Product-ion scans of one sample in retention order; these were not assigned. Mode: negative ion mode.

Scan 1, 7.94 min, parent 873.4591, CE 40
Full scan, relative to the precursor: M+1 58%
78.958 | 72 / 115.919 | 43 / 116.927 | 16 / 179.891 | 26 / 196.894 | 37 / 202.957 | 14 / 255.234 | 23 / 648.949 | 14 / 855.450 | 30 / 873.457 | 100

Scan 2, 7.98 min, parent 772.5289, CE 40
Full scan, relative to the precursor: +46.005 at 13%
78.957 | 32 / 140.011 | 9 / 283.244 | 23 / 327.233 | 100 / 329.249 | 17 / 394.267 | 8 / 462.300 | 22 / 621.310 | 8 / 753.737 | 8 / 772.537 | 24

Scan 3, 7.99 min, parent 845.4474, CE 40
78.957 | 100 / 97.930 | 29 / 113.925 | 17 / 177.897 | 37 / 194.900 | 50 / 239.237 | 16 / 500.206 | 14 / 785.405 | 18 / 827.439 | 18 / 845.448 | 49

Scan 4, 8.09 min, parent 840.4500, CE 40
78.957 | 44 / 99.924 | 10 / 115.919 | 9 / 196.894 | 11 / 269.249 | 55 / 281.249 | 12 / 303.233 | 100 / 780.407 | 9 / 780.554 | 78 / 840.449 | 29

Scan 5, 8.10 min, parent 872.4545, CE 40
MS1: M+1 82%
78.957 | 100 / 99.924 | 29 / 115.919 | 20 / 179.891 | 33 / 180.899 | 11 / 196.894 | 46 / 528.218 | 28 / 812.410 | 17 / 854.442 | 15 / 872.455 | 40

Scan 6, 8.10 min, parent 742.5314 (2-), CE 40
140.011 | 5 / 196.037 | 4 / 255.233 | 3 / 279.232 | 66 / 280.236 | 71 / 281.243 | 43 / 282.252 | 33 / 283.254 | 14 / 742.532 | 100

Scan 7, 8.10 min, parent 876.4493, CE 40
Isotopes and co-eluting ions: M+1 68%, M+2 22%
78.957 | 100 / 99.924 | 28 / 115.920 | 15 / 179.891 | 28 / 196.894 | 33 / 269.248 | 27 / 532.214 | 21 / 816.398 | 19 / 858.447 | 16 / 876.450 | 53

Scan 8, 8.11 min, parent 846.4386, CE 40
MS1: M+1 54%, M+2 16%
78.957 | 100 / 99.924 | 31 / 115.919 | 15 / 179.891 | 35 / 196.894 | 53 / 239.238 | 21 / 502.203 | 30 / 786.396 | 18 / 828.429 | 17 / 846.439 | 38

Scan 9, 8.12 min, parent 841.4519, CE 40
78.957 | 66 / 99.924 | 18 / 196.894 | 23 / 269.249 | 51 / 270.253 | 30 / 303.233 | 68 / 304.236 | 49 / 781.412 | 19 / 781.557 | 100 / 841.453 | 50

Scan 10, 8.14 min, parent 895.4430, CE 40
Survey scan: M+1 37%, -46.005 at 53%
78.957 | 100 / 98.948 | 10 / 118.846 | 9 / 384.048 | 11 / 436.281 | 11 / 495.219 | 12 / 511.210 | 30 / 539.206 | 35 / 736.539 | 11 / 803.433 | 12

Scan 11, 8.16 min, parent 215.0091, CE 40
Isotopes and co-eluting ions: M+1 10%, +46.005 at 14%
92.994 | 2 / 116.995 | 5 / 130.993 | 3 / 144.008 | 13 / 166.992 | 11 / 175.000 | 3 / 184.164 | 2 / 194.987 | 7 / 195.005 | 5 / 215.010 | 100

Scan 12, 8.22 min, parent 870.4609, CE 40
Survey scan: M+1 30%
78.957 | 100 / 96.959 | 9 / 97.930 | 27 / 177.897 | 25 / 194.900 | 39 / 526.224 | 25 / 587.708 | 10 / 810.418 | 18 / 852.447 | 16 / 870.456 | 47

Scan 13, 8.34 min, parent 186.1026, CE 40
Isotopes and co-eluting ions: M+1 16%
62.068 | 3 / 99.924 | 6 / 115.919 | 5 / 116.994 | 4 / 142.897 | 3 / 145.076 | 5 / 158.892 | 3 / 166.992 | 3 / 170.071 | 16 / 186.103 | 100

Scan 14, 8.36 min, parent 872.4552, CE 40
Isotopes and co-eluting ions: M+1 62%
78.957 | 100 / 99.924 | 34 / 115.919 | 34 / 179.891 | 29 / 196.894 | 53 / 265.254 | 13 / 528.220 | 35 / 812.416 | 20 / 854.446 | 21 / 872.460 | 27

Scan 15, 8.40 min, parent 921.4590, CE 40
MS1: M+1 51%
78.957 | 100 / 139.907 | 12 / 155.902 | 11 / 187.892 | 9 / 462.296 | 9 / 519.220 | 15 / 535.213 | 14 / 537.230 | 25 / 565.222 | 70 / 829.452 | 26

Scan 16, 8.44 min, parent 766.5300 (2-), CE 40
255.233 | 8 / 279.233 | 33 / 283.264 | 13 / 284.267 | 15 / 301.217 | 14 / 302.221 | 21 / 303.224 | 10 / 307.264 | 56 / 330.253 | 7 / 766.535 | 100

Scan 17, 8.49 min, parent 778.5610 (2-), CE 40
168.041 | 5 / 255.233 | 100 / 303.233 | 5 / 329.249 | 19 / 718.541 | 77

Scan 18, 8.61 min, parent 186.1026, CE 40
66.026 | 4 / 92.994 | 6 / 116.995 | 4 / 142.897 | 9 / 158.892 | 9 / 166.991 | 4 / 170.072 | 18 / 186.103 | 100

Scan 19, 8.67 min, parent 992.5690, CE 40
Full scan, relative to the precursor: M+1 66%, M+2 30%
115.919 | 100 / 158.974 | 29

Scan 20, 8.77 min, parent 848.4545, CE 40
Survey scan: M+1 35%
78.957 | 100 / 99.924 | 29 / 115.919 | 18 / 141.959 | 14 / 179.891 | 34 / 196.894 | 63 / 239.238 | 26 / 788.412 | 18 / 830.445 | 24 / 848.451 | 51

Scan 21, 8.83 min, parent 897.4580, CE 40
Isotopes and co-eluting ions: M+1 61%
78.957 | 100 / 139.907 | 11 / 239.294 | 6 / 493.197 | 11 / 495.221 | 12 / 511.213 | 16 / 539.207 | 33 / 565.221 | 11 / 805.453 | 19 / 820.301 | 7

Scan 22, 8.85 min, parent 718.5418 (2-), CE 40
255.233 | 100 / 718.541 | 33

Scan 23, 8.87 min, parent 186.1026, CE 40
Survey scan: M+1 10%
70.059 | 4 / 70.064 | 3 / 92.994 | 4 / 115.919 | 4 / 116.994 | 6 / 142.897 | 6 / 145.075 | 5 / 170.071 | 18 / 174.138 | 3 / 186.103 | 100

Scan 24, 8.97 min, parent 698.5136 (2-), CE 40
255.233 | 10 / 279.233 | 100 / 436.282 | 6 / 698.514 | 55

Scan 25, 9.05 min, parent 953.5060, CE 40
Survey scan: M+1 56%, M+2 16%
90.922 | 43 / 90.932 | 76 / 91.930 | 100 / 93.946 | 13 / 107.925 | 23 / 109.941 | 22 / 146.922 | 12 / 149.936 | 99 / 192.928 | 11 / 193.925 | 60

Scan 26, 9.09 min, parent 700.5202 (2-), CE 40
140.010 | 5 / 196.038 | 4 / 255.233 | 5 / 256.236 | 7 / 279.233 | 66 / 280.236 | 79 / 281.239 | 39 / 437.287 | 5 / 438.289 | 5 / 700.521 | 100

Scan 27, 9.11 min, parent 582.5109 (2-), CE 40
86.913 | 12 / 90.344 | 10 / 104.931 | 10 / 146.011 | 9 / 220.454 | 11 / 237.222 | 25 / 243.416 | 9 / 280.264 | 27 / 494.854 | 12 / 536.507 | 100

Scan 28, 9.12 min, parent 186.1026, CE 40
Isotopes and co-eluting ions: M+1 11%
92.994 | 4 / 97.929 | 6 / 99.924 | 4 / 116.995 | 6 / 142.897 | 5 / 145.075 | 6 / 158.892 | 6 / 166.992 | 4 / 170.071 | 13 / 186.103 | 100

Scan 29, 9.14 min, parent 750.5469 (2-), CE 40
140.010 | 5 / 241.217 | 5 / 255.232 | 4 / 303.233 | 5 / 329.249 | 67 / 377.246 | 4 / 420.288 | 6 / 438.297 | 14 / 690.549 | 9 / 750.544 | 100

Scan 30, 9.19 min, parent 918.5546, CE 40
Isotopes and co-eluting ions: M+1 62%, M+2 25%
115.919 | 100 / 158.974 | 28

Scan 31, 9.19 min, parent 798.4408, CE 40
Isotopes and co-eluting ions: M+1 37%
78.958 | 100 / 99.925 | 28 / 178.068 | 19 / 196.895 | 45 / 279.232 | 32 / 738.397 | 33 / 798.440 | 67

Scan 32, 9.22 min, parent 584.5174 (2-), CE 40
165.199 | 17 / 191.317 | 17 / 203.862 | 15 / 206.508 | 15 / 538.514 | 100 / 760.176 | 18

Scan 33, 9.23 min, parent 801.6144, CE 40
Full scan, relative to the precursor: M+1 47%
78.957 | 100 / 168.042 | 26 / 741.594 | 69

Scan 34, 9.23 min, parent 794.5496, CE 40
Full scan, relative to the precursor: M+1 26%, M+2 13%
78.957 | 23 / 86.919 | 12 / 172.785 | 14 / 176.905 | 15 / 255.234 | 52 / 281.248 | 100 / 283.264 | 47 / 303.233 | 82 / 744.559 | 47

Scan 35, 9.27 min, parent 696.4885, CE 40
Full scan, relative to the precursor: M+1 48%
115.919 | 100 / 158.975 | 35 / 439.897 | 5 / 626.094 | 5

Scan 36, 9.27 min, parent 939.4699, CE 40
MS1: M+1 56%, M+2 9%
78.957 | 100 / 196.037 | 17 / 270.966 | 7 / 283.264 | 10 / 539.242 | 10 / 555.242 | 7 / 583.232 | 35 / 740.533 | 6 / 847.457 | 13 / 873.808 | 6

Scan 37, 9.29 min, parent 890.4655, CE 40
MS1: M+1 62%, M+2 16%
78.958 | 100 / 99.925 | 25 / 115.920 | 15 / 152.994 | 11 / 179.891 | 25 / 196.895 | 47 / 283.265 | 34 / 546.230 | 20 / 872.458 | 10 / 890.463 | 45

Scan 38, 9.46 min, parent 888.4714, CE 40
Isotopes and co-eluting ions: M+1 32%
78.957 | 100 / 97.930 | 20 / 113.925 | 16 / 152.995 | 14 / 177.897 | 14 / 194.899 | 39 / 283.265 | 27 / 337.314 | 17 / 870.467 | 16 / 888.476 | 37

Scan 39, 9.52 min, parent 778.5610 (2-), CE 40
255.233 | 100 / 329.251 | 6 / 718.540 | 72 / 778.564 | 12

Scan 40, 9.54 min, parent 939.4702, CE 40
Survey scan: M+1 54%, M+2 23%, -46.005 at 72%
78.957 | 100 / 194.021 | 8 / 196.037 | 17 / 283.264 | 27 / 481.317 | 15 / 539.243 | 23 / 555.240 | 8 / 583.236 | 38 / 729.642 | 8 / 847.463 | 22

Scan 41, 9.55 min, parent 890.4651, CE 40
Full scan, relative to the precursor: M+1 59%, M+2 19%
78.957 | 100 / 99.924 | 31 / 115.919 | 17 / 179.891 | 28 / 196.894 | 41 / 283.265 | 32 / 546.229 | 21 / 830.423 | 16 / 872.454 | 16 / 890.465 | 43

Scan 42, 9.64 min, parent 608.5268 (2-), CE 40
144.207 | 6 / 255.885 | 7 / 265.253 | 14 / 290.147 | 6 / 308.295 | 31 / 317.263 | 6 / 444.858 | 7 / 562.521 | 100 / 731.913 | 7 / 968.991 | 7

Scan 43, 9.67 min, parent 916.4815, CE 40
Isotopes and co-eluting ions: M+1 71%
78.957 | 100 / 99.924 | 34 / 114.948 | 16 / 115.919 | 23 / 179.891 | 23 / 196.894 | 36 / 309.281 | 32 / 572.246 | 29 / 856.437 | 21 / 916.485 | 47

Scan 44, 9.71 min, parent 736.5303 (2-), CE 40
140.011 | 8 / 196.038 | 4 / 253.255 | 4 / 303.233 | 100 / 432.291 | 5 / 450.300 | 14 / 736.530 | 86

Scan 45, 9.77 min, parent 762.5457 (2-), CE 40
140.011 | 10 / 196.037 | 6 / 253.254 | 6 / 255.233 | 18 / 283.241 | 10 / 327.233 | 29 / 329.249 | 47 / 450.299 | 10 / 452.315 | 8 / 762.544 | 100

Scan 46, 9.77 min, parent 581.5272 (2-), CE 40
195.593 | 79 / 200.138 | 80 / 213.331 | 72 / 222.392 | 68 / 264.684 | 70 / 486.953 | 76 / 497.382 | 78 / 535.519 | 100 / 799.835 | 80 / 1108.463 | 99

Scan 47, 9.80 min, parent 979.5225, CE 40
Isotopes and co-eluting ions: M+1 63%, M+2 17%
89.924 | 17 / 90.922 | 45 / 90.932 | 100 / 91.930 | 85 / 93.945 | 21 / 107.925 | 32 / 109.941 | 24 / 149.936 | 100 / 192.928 | 20 / 193.925 | 55

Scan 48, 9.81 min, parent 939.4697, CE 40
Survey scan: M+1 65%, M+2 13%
78.958 | 100 / 196.037 | 15 / 283.267 | 12 / 288.975 | 12 / 480.310 | 12 / 539.245 | 16 / 555.238 | 11 / 583.231 | 43 / 627.204 | 16 / 847.464 | 24

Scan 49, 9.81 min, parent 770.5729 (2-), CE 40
279.232 | 100 / 283.264 | 40 / 508.341 | 4 / 770.572 | 58

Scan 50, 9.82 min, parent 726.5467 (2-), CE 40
279.233 | 100 / 280.236 | 7 / 305.247 | 5 / 306.252 | 8 / 446.305 | 5 / 464.315 | 8 / 726.544 | 78

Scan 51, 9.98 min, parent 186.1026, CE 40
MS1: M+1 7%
92.994 | 3 / 99.924 | 2 / 113.017 | 2 / 116.994 | 4 / 142.896 | 3 / 145.075 | 3 / 166.992 | 3 / 170.071 | 22 / 186.103 | 100

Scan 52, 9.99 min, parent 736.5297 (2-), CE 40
140.011 | 7 / 196.037 | 5 / 253.252 | 5 / 303.233 | 100 / 432.287 | 6 / 450.297 | 17 / 736.531 | 86

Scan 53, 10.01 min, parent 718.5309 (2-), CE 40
140.010 | 8 / 253.218 | 6 / 254.220 | 6 / 255.234 | 31 / 256.237 | 33 / 257.238 | 9 / 281.248 | 57 / 282.252 | 75 / 283.254 | 36 / 718.531 | 100

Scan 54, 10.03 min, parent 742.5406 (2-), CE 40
279.233 | 6 / 281.248 | 100 / 742.540 | 43

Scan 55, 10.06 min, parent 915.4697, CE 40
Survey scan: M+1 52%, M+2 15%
78.957 | 100 / 196.038 | 11 / 270.967 | 9 / 283.264 | 10 / 288.977 | 9 / 539.244 | 21 / 555.236 | 12 / 583.235 | 35 / 603.199 | 13 / 823.464 | 18

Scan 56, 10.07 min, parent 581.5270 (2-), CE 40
134.352 | 97 / 142.130 | 69 / 167.272 | 100 / 180.439 | 79 / 180.635 | 81 / 228.120 | 83 / 285.749 | 77 / 378.962 | 89 / 443.057 | 88 / 690.778 | 94

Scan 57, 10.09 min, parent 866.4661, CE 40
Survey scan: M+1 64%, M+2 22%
78.957 | 100 / 99.924 | 35 / 115.919 | 12 / 179.891 | 24 / 196.894 | 43 / 283.264 | 33 / 546.229 | 11 / 806.425 | 17 / 848.458 | 19 / 866.464 | 67

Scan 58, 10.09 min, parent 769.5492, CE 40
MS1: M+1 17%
78.958 | 32 / 140.011 | 9 / 283.264 | 29 / 284.267 | 49 / 285.270 | 36 / 303.233 | 62 / 304.237 | 100 / 305.239 | 68 / 306.243 | 22 / 769.550 | 56

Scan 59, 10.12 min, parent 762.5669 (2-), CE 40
239.239 | 4 / 255.233 | 100 / 329.249 | 36 / 450.301 | 5 / 702.545 | 81

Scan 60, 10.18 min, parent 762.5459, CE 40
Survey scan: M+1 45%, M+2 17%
78.958 | 24 / 168.042 | 5 / 255.233 | 100 / 329.250 | 70 / 432.290 | 5 / 450.297 | 6 / 464.319 | 5 / 473.226 | 5 / 702.547 | 33 / 762.554 | 16

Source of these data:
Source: Mus musculus
Instrument: Thermo Q Exactive Plus Orbitrap
Study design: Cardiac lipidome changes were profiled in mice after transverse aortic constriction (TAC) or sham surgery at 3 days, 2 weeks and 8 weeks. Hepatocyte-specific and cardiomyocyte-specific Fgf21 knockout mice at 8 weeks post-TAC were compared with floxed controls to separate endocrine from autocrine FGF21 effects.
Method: negative ion mode, reversed phase C18
Material: heart
Genotype: Fgf21 floxed control (wild type)
Treatment: transverse aortic constriction
Time: 2 weeks post-surgery
Project: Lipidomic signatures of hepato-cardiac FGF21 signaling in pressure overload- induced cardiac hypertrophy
